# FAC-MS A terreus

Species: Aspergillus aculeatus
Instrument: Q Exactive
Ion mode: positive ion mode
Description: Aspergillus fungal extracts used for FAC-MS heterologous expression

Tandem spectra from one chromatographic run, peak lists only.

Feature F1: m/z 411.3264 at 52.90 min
mz 191.1067 intensity 100,
mz 173.0962 intensity 34,
mz 69.0706 intensity 27,
mz 393.3153 intensity 26,
mz 175.1118 intensity 23,
mz 215.1432 intensity 10,
mz 192.1101 intensity 10,
mz 411.3261 intensity 9,
mz 83.0862 intensity 8,
mz 213.1275 intensity 8,
mz 394.3187 intensity 7,
mz 81.0705 intensity 4,
mz 267.1744 intensity 4,
mz 109.1017 intensity 4,
mz 323.2366 intensity 4,
mz 174.0995 intensity 4,
mz 123.1171 intensity 3,
mz 95.0861 intensity 3

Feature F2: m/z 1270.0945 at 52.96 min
mz 191.1068 intensity 100,
mz 393.3154 intensity 52,
mz 411.3265 intensity 45,
mz 173.0963 intensity 38,
mz 175.1120 intensity 25,
mz 215.1435 intensity 11,
mz 213.1274 intensity 8,
mz 412.3311 intensity 7,
mz 192.1098 intensity 6,
mz 394.3186 intensity 6,
mz 231.1383 intensity 6,
mz 456.2899 intensity 6,
mz 109.1017 intensity 6,
mz 811.1854 intensity 5,
mz 227.1433 intensity 3,
mz 323.2368 intensity 3,
mz 202.7943 intensity 3,
mz 95.0862 intensity 3

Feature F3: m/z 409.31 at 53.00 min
mz 69.0707 intensity 100,
mz 409.3113 intensity 45,
mz 83.0862 intensity 37,
mz 323.1278 intensity 24,
mz 335.1276 intensity 21,
mz 267.1748 intensity 17,
mz 57.0708 intensity 14,
mz 391.3004 intensity 12,
mz 81.0706 intensity 12,
mz 391.1919 intensity 11,
mz 125.1327 intensity 8,
mz 171.1170 intensity 8,
mz 265.1589 intensity 8,
mz 109.1016 intensity 8,
mz 95.0862 intensity 8,
mz 183.1171 intensity 7,
mz 283.1694 intensity 7,
mz 284.1773 intensity 7

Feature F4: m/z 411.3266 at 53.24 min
mz 191.1068 intensity 100,
mz 173.0963 intensity 40,
mz 69.0707 intensity 35,
mz 393.3155 intensity 27,
mz 175.1119 intensity 26,
mz 83.0862 intensity 12,
mz 215.1433 intensity 11,
mz 411.3264 intensity 11,
mz 192.1102 intensity 10,
mz 394.3188 intensity 8,
mz 213.1275 intensity 8,
mz 81.0706 intensity 5,
mz 109.1016 intensity 5,
mz 95.0861 intensity 4,
mz 269.1901 intensity 4,
mz 174.0996 intensity 4,
mz 107.0860 intensity 4,
mz 267.1745 intensity 3

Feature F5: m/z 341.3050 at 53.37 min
mz 341.3047 intensity 100,
mz 95.0861 intensity 47,
mz 57.0708 intensity 44,
mz 71.0863 intensity 42,
mz 81.0706 intensity 32,
mz 109.1016 intensity 25,
mz 85.1019 intensity 24,
mz 97.1017 intensity 23,
mz 67.0551 intensity 15,
mz 83.0863 intensity 15,
mz 69.0707 intensity 15,
mz 300.1136 intensity 14,
mz 123.1172 intensity 14,
mz 57.0343 intensity 12,
mz 285.2789 intensity 12,
mz 283.2635 intensity 12,
mz 99.0082 intensity 11,
mz 173.1326 intensity 8

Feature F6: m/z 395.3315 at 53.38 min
mz 69.0707 intensity 100,
mz 211.1483 intensity 52,
mz 377.3205 intensity 42,
mz 83.0863 intensity 38,
mz 81.0706 intensity 37,
mz 95.0861 intensity 35,
mz 157.1013 intensity 33,
mz 199.1485 intensity 33,
mz 123.1172 intensity 28,
mz 196.0584 intensity 27,
mz 251.1796 intensity 27,
mz 185.1328 intensity 27,
mz 197.1323 intensity 26,
mz 395.3317 intensity 26,
mz 159.1170 intensity 23,
mz 293.2267 intensity 21,
mz 253.1953 intensity 21,
mz 225.1643 intensity 21

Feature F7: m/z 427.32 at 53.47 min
mz 81.0706 intensity 100,
mz 69.0707 intensity 50,
mz 83.0862 intensity 19,
mz 409.3104 intensity 19,
mz 285.1855 intensity 18,
mz 95.0861 intensity 10,
mz 107.0861 intensity 9,
mz 121.1017 intensity 9,
mz 109.1017 intensity 9,
mz 57.0708 intensity 8,
mz 191.1070 intensity 8,
mz 161.0965 intensity 8,
mz 267.1747 intensity 8,
mz 119.0860 intensity 7,
mz 161.1331 intensity 6,
mz 147.1170 intensity 6,
mz 123.1173 intensity 6,
mz 287.2373 intensity 6

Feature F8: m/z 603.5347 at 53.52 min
mz 95.0862 intensity 100,
mz 81.0706 intensity 79,
mz 69.0707 intensity 70,
mz 83.0863 intensity 69,
mz 121.1016 intensity 58,
mz 109.1017 intensity 56,
mz 67.0551 intensity 55,
mz 135.1171 intensity 55,
mz 97.1018 intensity 51,
mz 93.0705 intensity 27,
mz 149.1328 intensity 25,
mz 107.0861 intensity 23,
mz 123.1172 intensity 22,
mz 55.0552 intensity 21,
mz 111.1173 intensity 19,
mz 265.2530 intensity 16,
mz 79.0549 intensity 15,
mz 247.2424 intensity 12

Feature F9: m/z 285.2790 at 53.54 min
mz 148.9940 intensity 100,
mz 57.0707 intensity 95,
mz 95.0862 intensity 95,
mz 114.0722 intensity 94,
mz 202.8001 intensity 88,
mz 109.1017 intensity 85,
mz 73.0070 intensity 80,
mz 107.0860 intensity 68,
mz 202.7919 intensity 68,
mz 81.0706 intensity 64,
mz 93.0703 intensity 63,
mz 83.0863 intensity 52,
mz 132.9303 intensity 52,
mz 54.0256 intensity 52,
mz 67.9718 intensity 51,
mz 153.9811 intensity 47,
mz 117.9606 intensity 44,
mz 91.8597 intensity 43

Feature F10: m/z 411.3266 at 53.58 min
mz 191.1068 intensity 100,
mz 69.0707 intensity 73,
mz 173.0964 intensity 43,
mz 393.3157 intensity 36,
mz 175.1120 intensity 25,
mz 411.3269 intensity 23,
mz 83.0862 intensity 23,
mz 81.0705 intensity 12,
mz 394.3188 intensity 12,
mz 107.0860 intensity 11,
mz 269.1900 intensity 11,
mz 95.0862 intensity 11,
mz 215.1432 intensity 10,
mz 213.1278 intensity 9,
mz 192.1103 intensity 9,
mz 57.0707 intensity 9,
mz 365.3200 intensity 8,
mz 135.1170 intensity 8

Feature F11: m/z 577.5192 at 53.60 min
mz 95.0862 intensity 100,
mz 81.0706 intensity 78,
mz 83.0862 intensity 66,
mz 109.1017 intensity 60,
mz 67.0551 intensity 48,
mz 57.0708 intensity 46,
mz 97.1018 intensity 44,
mz 69.0707 intensity 43,
mz 71.0864 intensity 43,
mz 135.1171 intensity 32,
mz 121.1016 intensity 30,
mz 85.1019 intensity 27,
mz 123.1172 intensity 20,
mz 456.2957 intensity 18,
mz 202.7965 intensity 15,
mz 137.1327 intensity 12,
mz 93.0705 intensity 12,
mz 120.9958 intensity 11

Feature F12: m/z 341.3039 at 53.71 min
mz 341.3050 intensity 100,
mz 71.0863 intensity 47,
mz 95.0861 intensity 46,
mz 57.0708 intensity 43,
mz 81.0706 intensity 32,
mz 85.1018 intensity 32,
mz 109.1016 intensity 25,
mz 97.1017 intensity 24,
mz 83.0862 intensity 21,
mz 67.0550 intensity 17,
mz 69.0707 intensity 16,
mz 285.2790 intensity 14,
mz 57.0344 intensity 13,
mz 123.1171 intensity 12,
mz 111.1172 intensity 9,
mz 89.0603 intensity 6,
mz 103.0758 intensity 6,
mz 55.0551 intensity 6

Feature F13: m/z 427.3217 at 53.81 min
mz 69.0707 intensity 100,
mz 81.0707 intensity 88,
mz 375.3051 intensity 59,
mz 249.1642 intensity 35,
mz 83.0863 intensity 33,
mz 251.1799 intensity 24,
mz 285.1854 intensity 18,
mz 107.0861 intensity 17,
mz 250.1721 intensity 16,
mz 376.3087 intensity 16,
mz 95.0862 intensity 15,
mz 409.3112 intensity 14,
mz 109.1018 intensity 14,
mz 191.1070 intensity 12,
mz 267.1749 intensity 12,
mz 57.0708 intensity 12,
mz 427.3223 intensity 11,
mz 173.0965 intensity 11

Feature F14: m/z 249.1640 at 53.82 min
mz 249.1641 intensity 100,
mz 207.1172 intensity 24,
mz 193.1015 intensity 10,
mz 234.1405 intensity 7,
mz 161.0964 intensity 6,
mz 81.0705 intensity 4,
mz 221.1323 intensity 4,
mz 157.1014 intensity 4,
mz 202.7960 intensity 2,
mz 95.0862 intensity 2,
mz 235.1484 intensity 2,
mz 148.9914 intensity 2,
mz 155.0858 intensity 2,
mz 181.1013 intensity 2,
mz 208.1202 intensity 1,
mz 114.0706 intensity 1,
mz 73.0070 intensity 1,
mz 105.0704 intensity 1

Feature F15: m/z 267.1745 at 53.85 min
mz 249.1643 intensity 100,
mz 267.1748 intensity 71,
mz 136.0621 intensity 25,
mz 207.1172 intensity 18,
mz 250.1673 intensity 14,
mz 98.9848 intensity 8,
mz 157.1014 intensity 8,
mz 234.1408 intensity 7,
mz 248.1518 intensity 6,
mz 181.1013 intensity 6,
mz 95.0862 intensity 6,
mz 193.1016 intensity 5,
mz 105.0705 intensity 5,
mz 221.1332 intensity 5,
mz 81.0706 intensity 3,
mz 148.9932 intensity 2,
mz 83.0863 intensity 2,
mz 202.7992 intensity 2

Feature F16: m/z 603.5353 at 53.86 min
mz 95.0861 intensity 100,
mz 81.0706 intensity 76,
mz 69.0707 intensity 64,
mz 83.0862 intensity 60,
mz 97.1017 intensity 57,
mz 109.1016 intensity 56,
mz 121.1015 intensity 51,
mz 135.1170 intensity 49,
mz 67.0551 intensity 45,
mz 107.0860 intensity 21,
mz 149.1325 intensity 20,
mz 123.1171 intensity 18,
mz 55.0551 intensity 17,
mz 93.0705 intensity 17,
mz 265.2528 intensity 16,
mz 111.1173 intensity 15,
mz 111.0808 intensity 13,
mz 79.0550 intensity 13

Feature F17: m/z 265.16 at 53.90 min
mz 265.1590 intensity 100,
mz 247.1485 intensity 50,
mz 232.1249 intensity 11,
mz 248.1518 intensity 10,
mz 219.1172 intensity 3,
mz 217.1013 intensity 2,
mz 233.1286 intensity 2,
mz 205.1012 intensity 1,
mz 237.1635 intensity 1,
mz 148.9948 intensity 1,
mz 202.7954 intensity 1,
mz 221.1329 intensity 1,
mz 173.0964 intensity 1,
mz 114.0721 intensity 1,
mz 67.0551 intensity 1

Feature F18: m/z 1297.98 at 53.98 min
mz 375.3043 intensity 100,
mz 376.3078 intensity 33,
mz 249.1642 intensity 13,
mz 251.1799 intensity 10,
mz 250.1709 intensity 4,
mz 175.1122 intensity 3,
mz 267.1743 intensity 3,
mz 157.1014 intensity 3,
mz 377.3113 intensity 3,
mz 223.1482 intensity 2,
mz 135.1170 intensity 2,
mz 252.1832 intensity 2,
mz 191.1065 intensity 2,
mz 95.0861 intensity 2,
mz 173.0963 intensity 2,
mz 107.0860 intensity 2,
mz 391.3003 intensity 2,
mz 209.1325 intensity 2

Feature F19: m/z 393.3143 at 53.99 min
mz 69.0707 intensity 100,
mz 249.1641 intensity 87,
mz 375.3048 intensity 85,
mz 251.1797 intensity 50,
mz 250.1717 intensity 43,
mz 83.0862 intensity 30,
mz 157.1014 intensity 24,
mz 376.3082 intensity 22,
mz 223.1484 intensity 20,
mz 209.1328 intensity 17,
mz 235.1485 intensity 14,
mz 175.1120 intensity 13,
mz 195.1171 intensity 12,
mz 267.1747 intensity 11,
mz 211.1484 intensity 10,
mz 95.0862 intensity 8,
mz 197.1328 intensity 8,
mz 305.2265 intensity 8

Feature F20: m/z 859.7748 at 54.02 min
mz 95.0862 intensity 100,
mz 81.0706 intensity 83,
mz 83.0863 intensity 68,
mz 109.1018 intensity 67,
mz 69.0707 intensity 51,
mz 135.1172 intensity 45,
mz 577.5200 intensity 42,
mz 97.1018 intensity 41,
mz 67.0550 intensity 35,
mz 121.1015 intensity 35,
mz 123.1173 intensity 27,
mz 265.2530 intensity 22,
mz 71.0863 intensity 20,
mz 107.0861 intensity 18,
mz 184.0736 intensity 17,
mz 111.1172 intensity 17,
mz 811.2170 intensity 14,
mz 197.0812 intensity 14

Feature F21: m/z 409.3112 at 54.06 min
mz 69.0707 intensity 100,
mz 265.1591 intensity 54,
mz 247.1485 intensity 40,
mz 83.0863 intensity 34,
mz 409.3110 intensity 33,
mz 391.3001 intensity 30,
mz 191.1069 intensity 29,
mz 267.1746 intensity 24,
mz 95.0862 intensity 24,
mz 173.0964 intensity 20,
mz 81.0706 intensity 20,
mz 107.0861 intensity 20,
mz 249.1642 intensity 19,
mz 239.1434 intensity 18,
mz 248.1564 intensity 16,
mz 363.3049 intensity 14,
mz 109.1017 intensity 13,
mz 197.1328 intensity 11

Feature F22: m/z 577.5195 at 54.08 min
mz 95.0862 intensity 100,
mz 81.0707 intensity 57,
mz 109.1017 intensity 56,
mz 83.0863 intensity 54,
mz 69.0707 intensity 42,
mz 71.0863 intensity 40,
mz 97.1018 intensity 40,
mz 57.0708 intensity 37,
mz 67.0551 intensity 32,
mz 135.1172 intensity 22,
mz 123.1172 intensity 22,
mz 121.1017 intensity 19,
mz 292.0269 intensity 19,
mz 120.9957 intensity 18,
mz 85.1019 intensity 11,
mz 247.2433 intensity 8,
mz 183.1746 intensity 8,
mz 148.9915 intensity 8

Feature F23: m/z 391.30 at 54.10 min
mz 391.3000 intensity 100,
mz 69.0707 intensity 75,
mz 247.1484 intensity 57,
mz 265.1590 intensity 52,
mz 373.2891 intensity 48,
mz 149.0236 intensity 38,
mz 248.1563 intensity 37,
mz 249.1641 intensity 32,
mz 239.1433 intensity 29,
mz 83.0862 intensity 29,
mz 95.0862 intensity 20,
mz 81.0706 intensity 20,
mz 209.1328 intensity 20,
mz 266.1660 intensity 20,
mz 267.1747 intensity 18,
mz 223.1485 intensity 18,
mz 221.1328 intensity 17,
mz 109.1017 intensity 15

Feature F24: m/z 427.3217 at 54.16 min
mz 69.0707 intensity 100,
mz 81.0706 intensity 88,
mz 375.3050 intensity 55,
mz 249.1642 intensity 35,
mz 83.0863 intensity 32,
mz 251.1799 intensity 24,
mz 285.1852 intensity 18,
mz 107.0861 intensity 16,
mz 376.3084 intensity 16,
mz 250.1719 intensity 14,
mz 95.0862 intensity 14,
mz 409.3112 intensity 13,
mz 267.1747 intensity 13,
mz 187.1120 intensity 12,
mz 109.1017 intensity 12,
mz 427.3217 intensity 11,
mz 157.1014 intensity 11,
mz 223.1484 intensity 10

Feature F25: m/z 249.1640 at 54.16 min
mz 249.1642 intensity 100,
mz 207.1172 intensity 26,
mz 193.1016 intensity 9,
mz 234.1406 intensity 8,
mz 157.1016 intensity 6,
mz 155.0857 intensity 4,
mz 221.1331 intensity 3,
mz 235.1487 intensity 3,
mz 161.0962 intensity 2,
mz 208.1198 intensity 2,
mz 105.0705 intensity 2,
mz 181.1015 intensity 2,
mz 220.1257 intensity 2,
mz 219.1174 intensity 2,
mz 167.0858 intensity 1,
mz 81.0706 intensity 1,
mz 179.0858 intensity 1,
mz 107.0860 intensity 1

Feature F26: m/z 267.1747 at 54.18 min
mz 249.1644 intensity 100,
mz 267.1750 intensity 69,
mz 207.1172 intensity 17,
mz 250.1676 intensity 14,
mz 234.1409 intensity 10,
mz 248.1520 intensity 7,
mz 157.1016 intensity 7,
mz 136.0621 intensity 7,
mz 193.1018 intensity 5,
mz 181.1015 intensity 5,
mz 221.1331 intensity 4,
mz 195.1174 intensity 4,
mz 175.1121 intensity 3,
mz 219.1175 intensity 3,
mz 81.0708 intensity 3,
mz 105.0705 intensity 3,
mz 98.9848 intensity 2,
mz 169.1013 intensity 2

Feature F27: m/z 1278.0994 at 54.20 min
mz 375.3047 intensity 100,
mz 249.1641 intensity 50,
mz 251.1798 intensity 33,
mz 250.1720 intensity 21,
mz 376.3080 intensity 16,
mz 157.1015 intensity 12,
mz 223.1485 intensity 10,
mz 209.1329 intensity 9,
mz 235.1486 intensity 7,
mz 267.1746 intensity 6,
mz 195.1171 intensity 6,
mz 175.1120 intensity 6,
mz 291.2112 intensity 5,
mz 211.1485 intensity 5,
mz 305.2262 intensity 5,
mz 221.1324 intensity 4,
mz 207.1171 intensity 4,
mz 95.0862 intensity 4

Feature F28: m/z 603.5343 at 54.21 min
mz 95.0862 intensity 100,
mz 81.0706 intensity 84,
mz 83.0863 intensity 65,
mz 69.0707 intensity 62,
mz 121.1016 intensity 57,
mz 97.1018 intensity 54,
mz 67.0551 intensity 53,
mz 109.1017 intensity 52,
mz 135.1171 intensity 49,
mz 93.0706 intensity 25,
mz 149.1327 intensity 22,
mz 107.0861 intensity 22,
mz 123.1172 intensity 19,
mz 265.2530 intensity 16,
mz 79.0550 intensity 16,
mz 111.1174 intensity 15,
mz 247.2425 intensity 11,
mz 55.0552 intensity 10

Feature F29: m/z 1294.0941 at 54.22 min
mz 391.3000 intensity 100,
mz 409.3110 intensity 41,
mz 391.1915 intensity 19,
mz 392.3034 intensity 18,
mz 323.1277 intensity 14,
mz 267.1751 intensity 13,
mz 603.5356 intensity 12,
mz 265.1591 intensity 10,
mz 183.1174 intensity 10,
mz 389.1758 intensity 10,
mz 335.1271 intensity 10,
mz 410.3144 intensity 6,
mz 148.9938 intensity 6,
mz 121.1018 intensity 6,
mz 373.2902 intensity 5,
mz 114.0728 intensity 5,
mz 202.7988 intensity 5,
mz 95.0863 intensity 5

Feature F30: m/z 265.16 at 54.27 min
mz 265.1591 intensity 100,
mz 247.1485 intensity 49,
mz 232.1251 intensity 12,
mz 248.1518 intensity 9,
mz 217.1018 intensity 2,
mz 205.1018 intensity 2,
mz 233.1291 intensity 2,
mz 219.1172 intensity 1,
mz 237.1645 intensity 1,
mz 95.0861 intensity 1,
mz 63.9782 intensity 1,
mz 81.0707 intensity 1,
mz 149.1326 intensity 1,
mz 202.8023 intensity 1,
mz 218.1092 intensity 1,
mz 67.0550 intensity 1,
mz 148.9976 intensity 1
